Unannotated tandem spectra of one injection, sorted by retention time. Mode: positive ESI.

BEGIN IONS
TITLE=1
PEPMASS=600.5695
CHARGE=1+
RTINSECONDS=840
89.0593 19
215.1081 19
234.2274 41
262.2527 100
263.2559 57
280.2607 16
291.1217 14
331.3363 21
338.3428 15
600.5670 39
END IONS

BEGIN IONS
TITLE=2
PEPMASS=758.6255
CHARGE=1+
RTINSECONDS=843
111.1189 12
197.0372 12
283.0562 12
368.2841 3
526.5256 6
530.3860 5
548.3600 4
549.3387 8
551.5013 4
758.6235 100
END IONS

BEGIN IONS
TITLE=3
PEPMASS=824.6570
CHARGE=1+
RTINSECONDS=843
163.0738 11
204.0921 10
226.1666 8
241.1427 11
407.1229 8
604.4924 15
792.6342 18
793.6237 9
807.5999 8
824.6567 100
END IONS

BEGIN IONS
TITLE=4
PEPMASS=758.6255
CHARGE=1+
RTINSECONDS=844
201.1124 2
235.1273 5
382.3167 4
507.3550 5
520.4123 2
523.4616 2
533.3744 4
551.3910 2
615.3965 3
758.6254 100
END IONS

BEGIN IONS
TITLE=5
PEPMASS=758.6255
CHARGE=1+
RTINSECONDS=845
85.0635 8
205.1583 6
211.0568 5
387.3442 4
455.2944 8
533.3767 7
552.5132 5
641.4051 4
697.5989 3
758.6284 100
END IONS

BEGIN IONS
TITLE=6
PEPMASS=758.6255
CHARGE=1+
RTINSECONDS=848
146.9790 7
523.4678 3
537.5321 3
547.4695 4
549.4813 4
646.4664 7
695.5449 3
743.5727 3
756.6866 4
758.6249 100
END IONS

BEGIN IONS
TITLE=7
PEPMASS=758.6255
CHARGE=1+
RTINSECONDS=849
200.1134 7
263.2301 4
371.3244 4
422.2371 4
479.4115 4
523.4726 3
546.4052 5
654.7309 4
686.6287 3
758.6226 100
END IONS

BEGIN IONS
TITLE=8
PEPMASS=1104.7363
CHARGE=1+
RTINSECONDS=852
140.0688 8
357.1722 7
425.3609 21
668.4576 7
791.5844 13
902.5862 11
990.7307 7
1018.6499 7
1069.6958 8
1104.7241 100
END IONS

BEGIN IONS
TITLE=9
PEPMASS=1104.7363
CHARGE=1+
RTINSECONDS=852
255.0986 33
367.1731 20
707.5005 20
728.3749 13
745.5530 22
841.6116 15
959.6815 20
1049.6249 24
1061.6055 15
1104.7290 100
END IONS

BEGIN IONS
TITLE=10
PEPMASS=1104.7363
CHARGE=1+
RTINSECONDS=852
71.0722 60
86.0972 60
209.0403 80
226.0665 78
417.2063 49
544.3924 64
555.2787 62
713.4566 67
958.6710 72
1104.7351 100
END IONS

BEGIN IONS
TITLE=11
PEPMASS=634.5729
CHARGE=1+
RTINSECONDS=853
89.0570 32
127.1465 30
151.0938 47
184.0719 36
330.2071 11
421.2510 24
525.1687 27
603.5312 12
620.6004 20
634.5723 100
END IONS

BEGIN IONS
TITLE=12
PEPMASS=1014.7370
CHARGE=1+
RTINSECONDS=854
113.0582 20
301.1284 15
367.3152 13
611.4600 11
695.4483 10
755.5797 9
786.4635 11
882.6030 10
935.5732 18
1014.7370 100
END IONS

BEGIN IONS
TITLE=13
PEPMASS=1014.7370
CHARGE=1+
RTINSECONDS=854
57.0686 20
310.2085 27
559.4944 26
761.3784 16
881.6337 19
887.4984 21
928.6767 18
948.4887 28
1000.7077 16
1014.7350 100
END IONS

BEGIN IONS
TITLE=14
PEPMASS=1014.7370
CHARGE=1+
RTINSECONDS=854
69.0678 66
81.0683 43
135.0756 60
184.0725 58
191.0638 67
195.1167 51
461.2957 39
758.5921 43
868.6925 70
1014.7322 100
END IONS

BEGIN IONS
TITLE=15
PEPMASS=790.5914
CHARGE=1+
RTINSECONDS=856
184.0731 100
185.0732 8
443.2139 7
610.5710 9
690.5063 9
691.5018 14
758.5616 12
760.4884 7
761.4732 8
790.5883 54
END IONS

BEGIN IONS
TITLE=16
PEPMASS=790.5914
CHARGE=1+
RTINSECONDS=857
104.1050 15
145.9984 20
184.0724 100
309.1937 24
367.3108 14
408.2836 15
536.2902 52
690.5048 14
758.5643 14
790.5924 82
END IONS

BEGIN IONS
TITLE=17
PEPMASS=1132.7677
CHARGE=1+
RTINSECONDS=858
523.2067 20
647.4663 4
713.2872 3
862.4438 7
941.5862 2
992.7199 7
1099.7073 4
1119.7146 6
1132.7672 100
END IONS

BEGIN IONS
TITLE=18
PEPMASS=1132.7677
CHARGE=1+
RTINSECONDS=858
184.0721 22
365.1696 29
374.2131 20
383.1351 19
444.2040 30
720.5239 28
783.4370 38
838.4866 21
957.7360 38
1132.7632 100
END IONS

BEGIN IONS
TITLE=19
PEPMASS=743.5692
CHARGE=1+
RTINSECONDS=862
86.0950 5
124.9992 3
184.0730 100
251.2350 5
279.1397 3
367.2851 5
379.2812 6
458.2571 4
551.5009 3
743.5702 17
END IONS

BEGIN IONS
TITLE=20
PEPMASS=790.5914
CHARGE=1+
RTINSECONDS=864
86.0968 10
182.0906 5
184.0730 100
185.0768 11
392.2905 5
536.2921 4
620.3936 5
733.4720 5
746.5024 4
790.5929 59
END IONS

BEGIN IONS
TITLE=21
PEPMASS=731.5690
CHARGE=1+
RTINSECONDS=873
86.0957 3
184.0728 100
185.0757 8
731.5692 22
END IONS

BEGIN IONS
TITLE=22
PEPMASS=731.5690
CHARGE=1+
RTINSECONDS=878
184.0730 100
185.0773 5
186.0777 3
731.5695 22
END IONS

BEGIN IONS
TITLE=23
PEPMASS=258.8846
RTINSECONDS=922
52.9387 28
55.9351 100
72.9863 36
111.8702 57
116.9431 31
127.8640 43
132.0800 33
132.9555 7
153.0674 17
171.0800 31
END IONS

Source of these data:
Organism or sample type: Tunicata
Instrument: 6545 Q-TOF LC/MS
Preparation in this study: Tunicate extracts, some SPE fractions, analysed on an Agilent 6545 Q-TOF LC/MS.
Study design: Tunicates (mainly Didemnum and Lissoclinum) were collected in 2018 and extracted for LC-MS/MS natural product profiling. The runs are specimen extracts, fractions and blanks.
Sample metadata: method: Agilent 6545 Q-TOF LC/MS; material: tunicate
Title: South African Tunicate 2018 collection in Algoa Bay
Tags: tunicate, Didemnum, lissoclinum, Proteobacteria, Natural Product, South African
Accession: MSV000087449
